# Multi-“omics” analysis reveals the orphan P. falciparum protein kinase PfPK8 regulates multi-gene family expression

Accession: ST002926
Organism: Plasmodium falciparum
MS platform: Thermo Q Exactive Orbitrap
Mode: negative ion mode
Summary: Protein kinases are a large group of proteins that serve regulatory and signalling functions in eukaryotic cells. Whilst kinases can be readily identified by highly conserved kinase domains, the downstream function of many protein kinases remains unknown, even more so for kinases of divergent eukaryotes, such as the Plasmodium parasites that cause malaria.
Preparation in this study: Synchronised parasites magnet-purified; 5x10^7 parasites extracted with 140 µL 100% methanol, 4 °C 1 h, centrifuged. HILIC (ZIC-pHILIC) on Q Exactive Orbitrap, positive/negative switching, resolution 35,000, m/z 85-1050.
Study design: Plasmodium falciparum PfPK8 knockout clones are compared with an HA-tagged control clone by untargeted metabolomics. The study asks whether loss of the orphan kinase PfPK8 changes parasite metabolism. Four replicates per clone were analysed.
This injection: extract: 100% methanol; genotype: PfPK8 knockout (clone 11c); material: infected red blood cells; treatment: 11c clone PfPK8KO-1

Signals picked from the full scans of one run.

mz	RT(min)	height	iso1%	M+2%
474.159	16.08	6.1e4	-	-
880.004	16.08	5.8e4	-	-
317.098	16.10	2.6e5	15	-
415.076	16.10	1.8e5	18	-
317.147	16.10	7.8e4	-	-
760.963	16.10	5.7e4	-	-
641.007	16.12	3.3e5	15	-
738.984	16.12	2.8e5	-	-
89.024	16.12	2.3e5	-	-
500.972	16.12	1.7e5	9	-
989.092	16.12	9.2e4	31	-
506.993	16.12	9.1e4	38	-
296.031	16.12	5.6e4	-	-
198.054	16.13	2.2e5	-	-
112.994	16.13	2.0e5	-	-
662.986	16.13	1.8e5	19	-
379.956	16.13	1.6e5	-	-
467.035	16.13	1.6e5	20	-
565.011	16.13	1.5e5	-	-
369.011	16.13	1.4e5	-	-
891.115	16.13	1.3e5	25	-
112.974	16.13	1.2e5	-	-
458.154	16.13	8.3e4	16	-
424.026	16.13	5.5e4	-	-
336.994	16.15	2.7e5	10	10
630.062	16.15	1.7e5	19	-
728.041	16.15	1.2e5	-	-
826.017	16.15	6.7e4	-	-
166.023	16.15	6.3e4	-	-
303.961	16.17	8.1e4	-	-
401.938	16.17	5.9e4	-	-
112.977	16.18	1.7e5	-	-
205.984	16.18	7.8e4	-	-
833.178	16.20	1.1e5	-	-
931.154	16.20	5.8e4	-	-
409.100	16.23	8.8e4	-	-
500.237	16.25	3.1e5	23	-
89.024	16.25	2.5e5	-	-
485.095	16.25	2.2e5	15	-
112.978	16.25	1.9e5	-	-
145.062	16.25	8.2e4	-	-
583.071	16.27	2.0e5	-	-
287.029	16.27	1.2e5	-	-
112.997	16.27	9.6e4	-	-
507.077	16.27	8.7e4	-	-
605.053	16.27	7.8e4	-	-
598.213	16.27	6.3e4	-	-
88.040	16.28	7.1e4	-	-
309.011	16.28	6.6e4	-	-
716.525	16.28	6.0e4	43	-
387.171	16.28	5.6e4	-	-
703.029	16.28	5.5e4	-	-
282.157	16.30	3.1e5	15	-
538.110	16.30	9.0e4	-	-
440.133	16.32	3.9e5	22	-
94.980	16.32	2.8e5	-	-
219.563	16.32	1.4e5	28	-
263.041	16.32	8.7e4	-	-
380.134	16.32	7.9e4	-	-
170.022	16.32	5.7e4	-	-
187.098	16.32	5.5e4	-	-
358.103	16.33	2.8e5	13	-
273.015	16.33	2.7e5	-	-
242.115	16.33	1.8e5	-	-
374.168	16.33	1.0e5	-	-
360.117	16.33	6.7e4	-	-
197.018	16.33	5.4e4	-	-
351.080	16.35	1.1e5	-	-
304.087	16.35	8.8e4	-	-
370.991	16.35	8.3e4	-	-
627.372	16.35	6.7e4	42	-
282.108	16.35	6.3e4	-	-
380.085	16.35	6.0e4	-	-
456.080	16.35	5.6e4	-	-
294.995	16.37	7.5e4	-	-
485.135	16.37	6.1e4	-	-
361.030	16.38	9.4e4	-	-
401.061	16.40	2.8e5	13	-
352.021	16.40	5.4e4	-	-
460.028	16.42	4.5e5	12	-
394.060	16.42	1.5e5	-	-
690.260	16.42	1.0e5	37	-
558.005	16.42	8.3e4	-	-
482.010	16.42	8.0e4	-	-
417.021	16.42	7.1e4	-	-
579.985	16.42	5.9e4	-	-
319.044	16.44	2.9e5	-	-
384.033	16.44	9.8e4	-	-
180.952	16.44	6.9e4	-	-
180.522	16.44	6.6e4	-	-
804.302	16.44	6.4e4	48	-
593.084	16.44	6.4e4	-	-
285.073	16.44	6.2e4	-	-
259.141	16.45	1.0e5	-	-
397.130	16.47	4.7e5	22	6
840.046	16.49	2.7e5	32	7
373.066	16.49	1.0e5	-	-
296.083	16.49	7.3e4	-	-
620.018	16.49	6.9e4	-	-
439.097	16.50	3.1e5	16	9
178.051	16.50	1.3e5	-	-
309.507	16.50	1.3e5	20	-
148.044	16.50	8.3e4	-	-
862.025	16.50	5.9e4	-	-
537.073	16.52	6.4e4	-	-
764.050	16.52	5.8e4	-	-
232.130	16.55	4.6e5	-	-
470.119	16.55	2.5e5	-	-
112.996	16.55	1.2e5	-	-
118.952	16.55	1.0e5	-	-
394.124	16.55	7.7e4	-	-
330.108	16.55	7.6e4	-	-
243.062	16.55	6.5e4	-	-
89.024	16.58	2.3e5	-	-
185.567	16.58	8.5e4	-	-
454.976	16.58	8.2e4	-	-
476.958	16.58	6.5e4	-	-
632.173	16.58	6.4e4	30	-
282.964	16.60	1.7e5	-	-
445.016	16.60	1.5e5	-	-
370.979	16.60	1.3e5	-	-
323.147	16.60	1.2e5	-	-
378.983	16.60	1.1e5	-	-
519.052	16.60	9.5e4	-	-
136.962	16.62	8.0e4	-	-
289.116	16.62	7.8e4	-	-
206.968	16.62	6.1e4	-	-
308.058	16.62	5.9e4	-	-
349.054	16.62	5.8e4	-	-
302.147	16.64	1.4e5	-	-
375.152	16.64	8.2e4	-	-
338.990	16.67	2.2e5	8	-
88.988	16.67	1.1e5	-	-
375.116	16.67	1.0e5	-	-
147.030	16.67	6.8e4	-	-
358.126	16.67	5.5e4	-	-
96.960	16.71	3.9e5	-	-
402.011	16.71	2.0e5	-	-
300.097	16.71	1.0e5	-	-
289.068	16.71	1.0e5	-	-
389.167	16.71	6.3e4	-	-
260.125	16.72	2.0e5	12	-
274.141	16.74	5.3e5	12	-
304.079	16.74	1.4e5	-	-
275.018	16.75	5.8e5	7	-
149.009	16.75	3.8e5	5	-
318.094	16.75	1.8e5	16	-
136.950	16.75	7.6e4	-	-
158.944	16.75	5.5e4	-	-
514.328	16.77	1.9e5	-	-
487.306	16.79	6.1e4	-	-
447.063	16.81	2.3e5	18	10
545.037	16.81	1.6e5	17	12
744.084	16.81	1.2e5	-	-
288.084	16.81	8.7e4	-	-
436.040	16.81	7.8e4	-	-
598.212	16.82	9.3e4	26	-
360.050	16.82	8.9e4	-	-
643.014	16.82	8.7e4	22	-
362.121	16.82	6.1e4	-	-
515.330	16.82	5.5e4	-	-
370.055	16.86	7.9e4	-	-
340.062	16.86	5.5e4	-	-
112.994	16.87	1.7e5	-	-
236.024	16.89	1.5e5	-	-
98.956	16.89	5.8e4	-	-
243.062	16.92	3.1e5	-	-
373.060	16.92	6.7e4	-	-
277.035	16.94	3.3e5	7	-
89.024	16.94	2.5e5	-	-
299.017	16.94	1.8e5	-	-
201.038	16.94	1.5e5	-	-
526.173	16.94	1.3e5	-	-
483.203	16.94	1.2e5	-	-
229.083	16.94	1.1e5	-	-
161.046	16.94	1.1e5	-	-
98.956	16.94	9.9e4	-	-
283.055	16.94	8.8e4	-	-
521.102	16.94	7.6e4	-	-
219.036	16.94	7.6e4	-	-
96.963	16.94	7.5e4	-	-
776.469	16.96	2.5e5	36	-
469.187	16.96	9.2e4	-	-
263.039	16.96	8.7e4	-	-
317.063	16.96	7.5e4	-	-
476.954	16.96	7.0e4	-	-
282.952	16.96	7.0e4	-	-
281.005	16.98	1.0e5	-	-
519.052	16.98	9.4e4	-	-
334.089	16.99	6.3e4	-	-
775.466	17.01	5.8e5	-	-
507.087	17.01	1.3e5	21	-
98.956	17.01	1.0e5	-	-
314.894	17.01	5.7e4	-	-
269.039	17.04	1.4e5	7	-
345.024	17.06	5.7e5	11	7
217.119	17.06	3.6e5	14	-
367.007	17.06	7.8e4	-	-
98.967	17.06	6.7e4	-	-
393.109	17.08	1.7e5	-	-
361.100	17.08	8.3e4	-	-
304.079	17.11	1.2e5	11	-
807.090	17.13	1.3e5	38	25
415.040	17.13	7.7e4	-	-
611.251	17.13	5.8e4	-	-
633.127	17.16	4.9e5	26	15
88.988	17.16	1.6e5	-	-
649.099	17.16	1.0e5	36	25
747.071	17.16	8.4e4	34	25
731.098	17.17	3.9e5	29	19
829.071	17.17	1.6e5	31	18
655.108	17.17	6.8e4	34	-
753.079	17.19	7.8e4	-	-
96.963	17.19	6.5e4	-	-
264.942	17.21	3.9e5	-	-
588.075	17.21	7.9e4	11	-
334.958	17.21	7.7e4	-	-
554.124	17.24	6.8e4	29	-
88.988	17.26	2.5e5	-	-
112.977	17.29	1.8e5	-	-
158.944	17.29	6.2e4	-	-
541.324	17.29	5.6e4	35	-
88.988	17.31	2.9e5	-	-
275.018	17.31	9.8e4	-	-
232.893	17.31	5.6e4	-	-
341.039	17.31	5.5e4	-	-
152.927	17.31	5.5e4	-	-
475.123	17.33	8.4e4	22	-
160.950	17.33	6.5e4	-	-
89.024	17.34	2.4e5	-	-
314.896	17.34	8.4e4	-	-
238.901	17.34	5.5e4	-	-
216.919	17.39	3.1e5	-	-
482.961	17.39	2.7e5	15	-
129.019	17.39	1.8e5	-	-
98.956	17.41	2.5e5	-	-
282.953	17.41	6.2e4	-	-
308.047	17.45	7.3e4	-	-
116.929	17.45	6.5e4	-	-
180.943	17.46	6.1e4	-	-
318.095	17.46	6.0e4	-	-
336.858	17.48	2.7e5	-	-
96.955	17.48	1.8e5	-	-
330.844	17.48	1.1e5	-	-
218.905	17.50	1.8e5	-	-
314.864	17.50	1.1e5	27	-
406.016	17.50	5.7e4	-	-
195.926	17.51	2.2e5	-	-
388.935	17.51	1.5e5	-	-
134.916	17.51	1.1e5	-	-
434.828	17.51	1.0e5	-	-
450.799	17.51	8.9e4	-	-
316.874	17.51	6.8e4	-	-
314.877	17.53	5.4e5	-	-
98.956	17.53	4.4e5	-	-
232.884	17.53	3.4e5	-	-
290.968	17.53	2.2e5	-	-
138.971	17.53	1.8e5	-	-
412.843	17.53	1.5e5	7	22
176.917	17.53	1.5e5	-	-
136.940	17.53	1.3e5	-	-
292.894	17.53	1.1e5	-	-
352.833	17.53	9.5e4	-	-
174.938	17.53	7.8e4	-	-
456.808	17.53	7.4e4	-	-
196.932	17.55	2.9e5	-	-
96.953	17.55	2.4e5	-	-
97.959	17.55	8.2e4	-	-
428.818	17.55	5.8e4	-	-
194.946	17.56	3.3e5	-	-
112.994	17.56	2.1e5	-	-
98.964	17.56	7.3e4	-	-
154.966	17.58	8.3e4	-	-
118.942	17.60	4.8e5	-	-
238.891	17.60	9.0e4	-	-
152.918	17.61	9.2e4	-	-
345.215	17.63	2.7e5	17	-
94.980	17.63	2.0e5	-	-
443.183	17.63	6.8e4	-	-
288.987	17.64	5.6e5	8	5
98.967	17.64	7.2e4	-	-
310.968	17.68	1.8e5	-	-
87.008	17.68	9.8e4	-	-
452.029	17.68	7.8e4	-	-
112.999	17.68	6.4e4	-	-
191.034	17.69	2.1e5	-	-
191.027	17.69	1.6e5	-	-
212.989	17.69	1.2e5	17	19
230.999	17.69	9.8e4	12	-
111.009	17.71	2.7e5	7	-
213.002	17.71	1.5e5	-	-
474.011	17.71	8.5e4	-	-
376.044	17.74	7.2e4	-	-
702.040	17.79	1.5e5	22	-
190.996	17.79	8.8e4	-	-
626.051	17.82	9.9e4	-	-
203.104	17.84	3.0e5	7	-
474.196	17.84	1.2e5	22	-
724.023	17.84	8.5e4	-	-
176.935	17.86	7.7e4	-	-
317.147	17.87	8.5e4	16	-
402.047	17.89	8.4e4	-	-
112.979	17.91	1.4e5	-	-
304.079	17.92	1.8e5	15	-
230.530	17.92	1.4e5	15	-
98.956	17.92	7.3e4	-	-
462.067	17.94	4.7e5	20	5
484.049	17.94	7.5e4	-	-
560.037	17.96	1.0e5	-	-
277.141	17.96	9.4e4	-	-
112.977	17.97	2.2e5	-	-
112.996	17.97	1.3e5	-	-
174.947	17.99	5.7e4	-	-
89.024	18.04	2.4e5	-	-
112.993	18.04	2.1e5	-	-
260.125	18.04	9.6e4	-	-
520.056	18.08	1.0e5	22	-
542.041	18.11	5.9e4	-	-
444.070	18.13	1.0e5	17	-
98.967	18.15	6.8e4	-	-
98.956	18.15	5.7e4	-	-
112.977	18.16	1.7e5	-	-
464.098	18.18	1.8e5	20	-
100.986	18.19	2.3e5	-	-
404.131	18.19	9.1e4	19	-
302.147	18.21	2.9e5	15	-
112.996	18.21	1.1e5	-	-
89.024	18.25	2.4e5	-	-
274.141	18.26	2.5e5	-	-
335.158	18.26	5.4e4	-	-
112.979	18.28	1.2e5	-	-
390.116	18.32	2.2e5	19	-
304.061	18.32	9.4e4	-	-
100.986	18.33	2.5e5	-	-
112.975	18.33	6.2e4	-	-
418.952	18.38	1.4e5	-	-
342.961	18.38	1.1e5	-	-
159.986	18.38	5.4e4	-	-
112.992	18.40	1.3e5	-	-
504.159	18.42	2.0e5	23	-
112.977	18.42	1.9e5	-	-
376.100	18.45	1.3e5	18	-
89.024	18.54	2.3e5	-	-
112.978	18.54	2.1e5	-	-
98.967	18.54	6.9e4	-	-
447.137	18.55	1.5e5	18	-
579.027	18.59	1.1e5	20	-
112.994	18.65	2.3e5	-	-
89.024	18.69	2.3e5	-	-
302.065	18.69	6.5e4	-	-
112.976	18.72	1.7e5	-	-
216.929	18.72	1.1e5	-	-
112.997	18.72	7.4e4	-	-
143.071	18.74	5.5e4	-	-
112.993	18.77	1.9e5	-	-
373.209	18.79	7.2e4	-	-
450.083	18.82	9.8e4	20	-
89.024	18.84	2.4e5	-	-
112.977	18.84	2.1e5	-	-
112.996	18.84	9.0e4	-	-
136.962	18.84	8.9e4	-	-
98.967	18.84	6.0e4	-	-
640.379	18.89	1.2e5	37	6
112.979	18.89	1.1e5	-	-
98.967	18.89	6.0e4	-	-
118.951	18.91	1.1e5	-	-
158.935	18.91	1.0e5	-	-
180.952	18.92	7.7e4	-	-
238.900	18.92	6.5e4	-	-
166.054	18.94	3.0e5	-	-
158.944	18.94	1.1e5	-	-
112.994	18.96	1.9e5	-	-
112.974	18.96	1.1e5	-	-
89.024	18.99	2.4e5	-	-
112.998	19.01	6.8e4	-	-
89.024	19.07	2.4e5	-	-
112.994	19.09	2.3e5	-	-
98.967	19.09	5.6e4	-	-
112.994	19.21	2.4e5	-	-
89.024	19.31	2.4e5	-	-
98.967	19.31	6.4e4	-	-
88.988	19.31	6.0e4	-	-
112.976	19.32	2.1e5	-	-
112.979	19.37	1.0e5	-	-
100.986	19.46	2.9e5	-	-
89.024	19.46	2.4e5	-	-
112.977	19.46	1.9e5	-	-
515.329	19.47	1.6e5	-	-
320.063	19.51	1.8e5	15	-
112.994	19.52	2.1e5	-	-
112.972	19.52	5.8e4	-	-
491.127	19.52	5.5e4	-	-
487.306	19.54	3.0e5	-	-
112.979	19.54	1.2e5	-	-
98.967	19.54	5.6e4	-	-
193.072	19.57	5.7e4	-	-
679.504	19.61	6.2e4	-	-
112.993	19.63	1.5e5	-	-
369.251	19.63	9.0e4	17	-
242.140	19.63	6.8e4	-	-
